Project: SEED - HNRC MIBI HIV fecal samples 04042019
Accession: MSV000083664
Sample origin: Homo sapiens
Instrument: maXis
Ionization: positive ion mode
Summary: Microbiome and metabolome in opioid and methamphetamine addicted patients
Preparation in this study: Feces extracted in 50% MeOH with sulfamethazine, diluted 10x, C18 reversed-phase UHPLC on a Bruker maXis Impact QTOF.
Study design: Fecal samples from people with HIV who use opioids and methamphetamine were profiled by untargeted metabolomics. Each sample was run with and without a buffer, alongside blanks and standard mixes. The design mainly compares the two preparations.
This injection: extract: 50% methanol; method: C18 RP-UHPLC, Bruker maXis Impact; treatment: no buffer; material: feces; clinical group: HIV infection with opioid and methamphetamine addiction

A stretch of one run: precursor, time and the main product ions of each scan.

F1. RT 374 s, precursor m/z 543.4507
# Product m/z|rel_int
90.0567|998
91.0599|40
95.0876|35
109.1034|38
183.1785|140
272.2285|999
273.2319|177

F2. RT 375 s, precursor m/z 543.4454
# Product m/z|rel_int
85.1021|23
90.0559|999
91.0591|39
95.0867|39
109.1025|38
183.1768|120
272.2260|854
273.2291|154

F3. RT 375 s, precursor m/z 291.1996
# Product m/z|rel_int
81.9963|79
95.0865|91
128.0035|79
142.9913|143
144.0323|49
166.0569|52
221.1224|53
223.1400|244
225.1543|80
239.1350|65
241.1487|170
243.1691|55
259.1611|139
264.1682|120
266.1836|999
267.1866|137
282.1398|59
282.1815|62
283.1507|53
284.1931|617
285.1984|117
288.1869|49

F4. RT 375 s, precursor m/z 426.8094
# Product m/z|rel_int
90.0558|477
223.1413|165
225.1551|61
241.1513|148
243.1699|41
259.1620|158
266.1830|886
267.1873|152
272.2257|126
282.1781|56
284.1942|856
285.1968|170
302.2046|353
303.2090|74
310.1728|999
311.1764|148
320.2166|41
328.1836|693
329.1867|130
330.1890|38
346.1950|76
399.2192|102

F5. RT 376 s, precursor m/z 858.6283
# Product m/z|rel_int
316.1906|999
317.1938|159
318.1962|22
758.4861|29

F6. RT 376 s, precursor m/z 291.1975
# Product m/z|rel_int
81.9956|114
90.0564|105
95.0853|87
109.9925|70
112.0363|98
128.0034|73
142.9907|114
146.0125|95
164.0209|92
217.0524|132
223.1386|245
224.1411|79
239.1311|74
241.1475|250
242.1506|84
259.1612|257
264.1626|105
266.1799|999
267.1838|177
282.1742|87
284.1905|752
285.1949|142

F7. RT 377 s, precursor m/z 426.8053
# Product m/z|rel_int
90.0545|421
95.0860|69
223.1362|142
225.1544|53
241.1481|153
243.1653|67
259.1607|86
266.1803|689
267.1836|116
272.2231|96
284.1914|800
285.1960|125
288.1861|60
302.2012|260
303.2039|50
310.1716|999
311.1748|146
312.1739|42
328.1810|589
329.1849|119
346.1908|122
399.2194|123

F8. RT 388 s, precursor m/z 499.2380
# Product m/z|rel_int
104.1060|73
124.9996|31
184.0724|326
238.1010|165
239.1027|33
276.1190|32
280.1482|37
306.1281|78
320.1439|238
321.1496|32
337.1444|32
338.1550|643
339.1570|158
346.1227|103
380.2009|999
381.2042|309
382.2039|41
406.1803|434
407.1841|129
496.3401|34
497.3454|31
499.2373|42

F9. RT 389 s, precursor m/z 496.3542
# Product m/z|rel_int
86.0984|60
104.1095|234
125.0030|91
165.0953|52
166.0674|20
184.0782|999
185.0821|67
238.1096|50
258.1171|29
306.1381|22
313.2822|40
320.1534|60
338.1650|189
339.1692|26
380.2138|231
381.2160|58
406.1922|129
407.1970|27
478.3412|32
493.3268|32
494.3319|24
496.3529|149

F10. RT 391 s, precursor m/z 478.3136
# Product m/z|rel_int
89.0651|56
93.0756|19
102.0734|13
121.0719|125
133.0945|74
147.0889|38
165.1013|59
166.1023|15
177.1244|32
199.1071|13
233.2045|68
234.2087|13
243.1358|16
277.2328|26
287.1663|13
363.2007|15
407.2307|40
451.2580|35
475.3039|130
475.8061|112
476.3085|34
478.3130|999

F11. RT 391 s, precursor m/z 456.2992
# Product m/z|rel_int
73.0322|31
89.0649|171
93.0749|58
102.0740|42
121.0721|421
122.0747|44
124.0881|30
133.0942|202
135.0885|30
147.0897|102
165.1013|106
177.1234|56
233.0839|38
233.2050|152
234.2078|30
277.2326|50
407.2300|45
431.2743|31
453.2898|426
453.7913|325
454.2934|98
456.2979|999

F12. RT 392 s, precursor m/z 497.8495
# Product m/z|rel_int
73.0325|83
80.0594|99
87.0493|110
89.0648|607
93.0753|144
102.0738|166
104.1129|121
121.0720|999
122.0754|109
124.0880|176
133.0939|701
147.0895|262
149.1051|103
165.1008|319
177.1235|232
184.0847|454
233.2046|546
234.2069|87
277.2332|229
407.2311|124
451.2602|102
495.2906|88

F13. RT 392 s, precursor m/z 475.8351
# Product m/z|rel_int
73.0325|76
80.0588|69
87.0491|61
89.0650|455
91.0596|46
93.0757|147
102.0736|165
103.0604|42
119.0562|50
119.0928|56
121.0720|999
122.0753|77
124.0879|121
133.0939|440
135.0885|54
147.0890|182
149.1050|80
165.1012|232
177.1233|132
233.0843|41
233.2048|335
277.2346|112

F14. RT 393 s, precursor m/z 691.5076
# Product m/z|rel_int
87.0491|89
89.0650|462
121.0721|270
131.0782|75
133.0940|815
134.0974|64
147.0895|242
149.1051|110
163.1219|56
165.1013|271
175.1078|73
177.1234|317
191.1185|69
209.1304|92
221.1523|61
233.2048|900
234.2082|168
259.2221|103
275.2545|48
277.2339|999
278.2375|213
321.2628|95

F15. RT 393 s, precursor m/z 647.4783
# Product m/z|rel_int
87.0491|66
89.0650|404
121.0721|294
131.0783|55
133.0940|749
134.0975|58
147.0896|252
149.1052|111
163.1221|59
165.1014|317
175.1078|51
177.1235|278
191.1184|63
209.1304|104
221.1523|52
233.2050|938
234.2084|173
259.2224|91
275.2544|41
277.2340|999
278.2376|214
321.2628|89

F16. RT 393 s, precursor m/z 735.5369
# Product m/z|rel_int
87.0492|91
89.0650|440
121.0722|213
131.0784|98
133.0941|881
134.0975|67
147.0895|204
149.1053|102
165.1014|244
175.1075|100
177.1233|369
191.1185|78
193.1343|52
209.1304|84
221.1521|79
233.2050|796
234.2083|151
259.2222|115
277.2340|999
278.2374|211
321.2629|117
735.5363|61

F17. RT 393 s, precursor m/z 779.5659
# Product m/z|rel_int
87.0493|108
89.0649|458
121.0721|180
131.0782|121
133.0940|942
134.0976|69
147.0895|185
149.1053|97
165.1013|225
175.1075|122
177.1233|402
191.1187|75
209.1303|84
221.1521|91
233.2048|743
234.2083|128
259.2223|123
277.2340|999
278.2374|203
303.2510|60
321.2629|120
779.5651|70

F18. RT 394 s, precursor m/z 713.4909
# Product m/z|rel_int
713.4913|999

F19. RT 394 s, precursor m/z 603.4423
# Product m/z|rel_int
87.0481|53
89.0639|426
121.0707|373
122.0742|39
131.0770|37
133.0924|672
134.0961|52
135.0875|45
147.0878|275
149.1036|114
163.1200|59
165.0994|349
166.1026|41
177.1216|218
191.1164|50
209.1278|100
233.2021|999
234.2056|186
259.2191|70
277.2306|904
278.2343|192
321.2587|59

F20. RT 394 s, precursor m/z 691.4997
# Product m/z|rel_int
87.0483|85
89.0639|431
121.0706|250
131.0766|74
133.0924|823
134.0959|65
147.0878|224
149.1036|106
163.1200|52
165.0992|272
175.1058|70
177.1212|319
191.1161|74
209.1279|91
221.1494|65
233.2021|875
234.2056|152
259.2191|106
275.2512|44
277.2306|999
278.2343|209
321.2592|97

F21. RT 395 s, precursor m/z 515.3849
# Product m/z|rel_int
89.0638|394
93.0743|44
119.0549|40
119.0911|39
121.0706|629
122.0740|57
133.0925|455
134.0961|37
135.0873|51
147.0876|309
149.1035|98
159.1249|37
163.1199|54
165.0992|431
166.1027|49
177.1229|129
209.1278|119
233.2020|999
234.2054|190
277.2305|623
278.2340|135
403.2535|64

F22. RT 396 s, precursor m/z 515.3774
# Product m/z|rel_int
89.0626|384
93.0731|47
119.0531|40
121.0689|627
122.0724|59
133.0904|467
135.0852|56
147.0855|308
148.0890|36
149.1013|102
150.0732|38
159.1223|37
163.1174|63
165.0970|436
166.1003|52
177.1202|133
209.1250|115
233.1987|999
234.2022|193
277.2266|655
278.2302|144
403.2480|71

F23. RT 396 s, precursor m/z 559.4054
# Product m/z|rel_int
87.0471|41
89.0625|410
121.0690|471
122.0721|44
133.0905|584
134.0940|45
135.0856|49
147.0854|289
149.1013|102
163.1175|57
165.0970|393
166.1001|49
177.1193|185
191.1134|40
209.1248|114
233.1987|999
234.2023|190
259.2149|50
277.2265|816
278.2302|180
321.2540|47
447.2754|50

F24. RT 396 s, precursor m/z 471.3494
# Product m/z|rel_int
89.0627|401
93.0731|69
119.0535|49
119.0889|47
121.0689|957
122.0720|100
133.0904|394
135.0847|66
147.0856|341
149.1015|103
150.0730|51
159.1223|45
163.1169|60
165.0969|554
166.1003|64
177.1207|109
209.1246|126
233.1987|999
234.2021|186
277.2266|532
278.2301|118
359.2196|116

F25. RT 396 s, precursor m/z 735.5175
# Product m/z|rel_int
87.0469|100
89.0627|460
121.0687|206
131.0748|94
133.0905|875
134.0941|66
147.0856|219
149.1013|98
165.0968|247
175.1028|92
177.1186|362
191.1136|73
193.1289|51
209.1246|80
211.1402|51
221.1464|77
233.1986|830
234.2019|144
259.2150|115
277.2266|999
278.2300|202
321.2546|108

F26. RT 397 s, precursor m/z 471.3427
# Product m/z|rel_int
89.0614|414
93.0717|82
119.0514|57
119.0875|54
121.0672|978
122.0707|88
133.0885|412
135.0832|66
147.0834|342
149.0993|116
150.0708|57
159.1203|50
163.1155|68
165.0946|563
166.0974|70
177.1190|102
209.1216|133
233.1954|999
234.1991|199
277.2225|534
278.2261|116
359.2145|110

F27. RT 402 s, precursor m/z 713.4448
# Product m/z|rel_int
713.4453|999

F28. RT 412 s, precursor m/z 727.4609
# Product m/z|rel_int
725.4432|35
727.4604|999

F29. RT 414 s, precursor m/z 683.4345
# Product m/z|rel_int
133.0834|7
683.4331|999

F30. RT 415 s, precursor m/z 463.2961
# Product m/z|rel_int
165.0926|30
166.0955|17
171.0610|13
337.1661|19
338.1557|10
375.1937|13
420.2503|10
446.1189|10
461.2895|31
463.3019|999

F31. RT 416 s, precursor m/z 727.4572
# Product m/z|rel_int
727.4598|999

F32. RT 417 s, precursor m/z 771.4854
# Product m/z|rel_int
133.0853|7
771.4864|999

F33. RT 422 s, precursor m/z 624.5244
# Product m/z|rel_int
323.2548|999
324.2580|184
325.2621|21
540.0043|21
622.0273|166

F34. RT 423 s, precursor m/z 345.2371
# Product m/z|rel_int
343.2098|34
345.2370|999

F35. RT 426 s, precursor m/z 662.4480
# Product m/z|rel_int
87.0443|999
133.0879|181
147.0818|107
165.0912|168
177.1126|260
233.1903|417
277.2170|619
278.2170|145
321.2401|154
343.2266|99
485.3582|138
647.4380|111
662.4480|536

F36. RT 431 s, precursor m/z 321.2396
# Product m/z|rel_int
196.0875|40
321.2386|999

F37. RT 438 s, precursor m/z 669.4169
# Product m/z|rel_int
666.3652|495
667.3691|207
669.4178|999

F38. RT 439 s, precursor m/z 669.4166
# Product m/z|rel_int
666.3640|238
667.3691|141
669.4160|999

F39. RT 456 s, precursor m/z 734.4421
# Product m/z|rel_int
76.0212|56
162.0206|278
165.0896|534
166.0949|76
179.0475|788
180.0504|68
233.0589|245
245.0598|58
308.0905|999
309.0930|151
310.0895|79
605.4032|67

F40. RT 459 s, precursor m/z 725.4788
# Product m/z|rel_int
133.0848|17
725.4800|999

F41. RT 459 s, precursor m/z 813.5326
# Product m/z|rel_int
128.9532|14
133.0869|14
184.0728|11
299.1938|10
552.5410|13
809.5600|17
810.5673|16
813.5322|999

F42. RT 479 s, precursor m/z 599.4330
# Product m/z|rel_int
319.1951|806
320.2028|138
337.2023|999
338.1844|55
497.2774|109
539.4017|57

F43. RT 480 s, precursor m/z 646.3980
# Product m/z|rel_int
508.5158|28
646.3962|999

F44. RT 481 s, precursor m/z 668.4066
# Product m/z|rel_int
668.4085|999

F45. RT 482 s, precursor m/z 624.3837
# Product m/z|rel_int
393.9707|23
475.9947|21
477.9878|41
540.0042|103
558.0121|31
622.0270|999
624.3839|51

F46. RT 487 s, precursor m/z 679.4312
# Product m/z|rel_int
76.0213|51
122.0265|232
130.0482|114
165.0920|614
166.0934|129
233.0567|63
234.0422|159
251.0698|999
252.0723|142
679.4302|49

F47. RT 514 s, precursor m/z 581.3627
# Product m/z|rel_int
184.8846|37
264.2621|39
299.1388|275
397.3674|196
581.3640|999

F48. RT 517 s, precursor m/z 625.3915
# Product m/z|rel_int
393.9681|24
455.9854|25
475.9941|26
477.9875|47
540.0050|104
541.0060|25
558.0150|41
622.0272|999
623.0306|243
625.3937|65

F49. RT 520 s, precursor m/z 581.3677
# Product m/z|rel_int
299.1357|324
397.3632|106
581.3668|999

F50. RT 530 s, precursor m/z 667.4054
# Product m/z|rel_int
81.0722|54
311.2924|69
312.2870|56
522.5165|85
523.5275|160
524.5015|390
525.5019|175
664.4491|69
665.4421|66
667.4020|999

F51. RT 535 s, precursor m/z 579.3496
# Product m/z|rel_int
165.0900|55
184.8877|32
234.1954|30
579.3468|999

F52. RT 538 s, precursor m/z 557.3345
# Product m/z|rel_int
184.8865|58
557.3339|999

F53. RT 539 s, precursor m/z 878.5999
# Product m/z|rel_int
117.0845|17
309.8368|18
536.5001|41
537.5049|21
538.5174|31
554.5084|21
878.5958|999

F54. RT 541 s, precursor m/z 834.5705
# Product m/z|rel_int
99.0756|12
226.9480|13
283.0199|16
361.2308|11
574.5165|16
631.4109|11
832.5586|11
834.5688|999

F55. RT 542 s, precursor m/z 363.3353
# Product m/z|rel_int
80.9455|35
137.0702|102
184.8893|137
293.2915|141
294.3025|73
348.3151|89
361.2343|221
361.3250|72
363.3360|999

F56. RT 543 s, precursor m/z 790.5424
# Product m/z|rel_int
184.0743|6
188.1026|6
233.1752|6
537.3346|6
693.3777|5
790.5423|999

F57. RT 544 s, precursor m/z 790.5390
# Product m/z|rel_int
164.9211|50
184.0734|108
186.1270|43
284.8112|47
339.2880|83
449.1306|58
790.5471|999

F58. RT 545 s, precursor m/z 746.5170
# Product m/z|rel_int
164.9196|12
184.8875|8
282.2860|8
744.5803|6
746.5176|999

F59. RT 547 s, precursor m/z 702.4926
# Product m/z|rel_int
264.2685|9
265.2573|7
282.2770|25
337.2556|7
346.7953|8
412.2828|22
449.2818|8
560.5093|7
578.5200|6
658.4847|6
659.4741|7
682.6252|16
683.6346|7
698.9476|7
700.4642|7
702.4913|999

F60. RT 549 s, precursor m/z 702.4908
# Product m/z|rel_int
69.0715|28
184.0727|35
184.8874|29
264.2659|45
282.2794|39
300.2879|33
446.7083|33
658.4771|29
682.6113|35
702.4891|999

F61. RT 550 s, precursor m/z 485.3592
# Product m/z|rel_int
128.9543|37
184.8814|50
483.3411|110
485.3607|999

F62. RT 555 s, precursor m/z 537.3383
# Product m/z|rel_int
73.0437|32
184.8878|74
242.8426|34
256.2625|57
281.0505|35
281.2881|32
282.2799|175
283.2823|48
284.2991|48
299.3098|50
311.2977|36
355.0721|30
537.3370|999

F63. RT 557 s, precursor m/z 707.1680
# Product m/z|rel_int
164.9171|17
208.0304|15
223.0639|26
225.0454|30
266.9989|22
283.0489|16
284.8100|15
299.0641|16
335.2211|16
341.0163|27
342.0185|31
355.0713|59
356.0703|36
357.0659|69
358.0677|26
359.0255|19
428.2834|17
448.1126|17
704.5302|15
704.6021|28
705.6038|19
707.1679|999
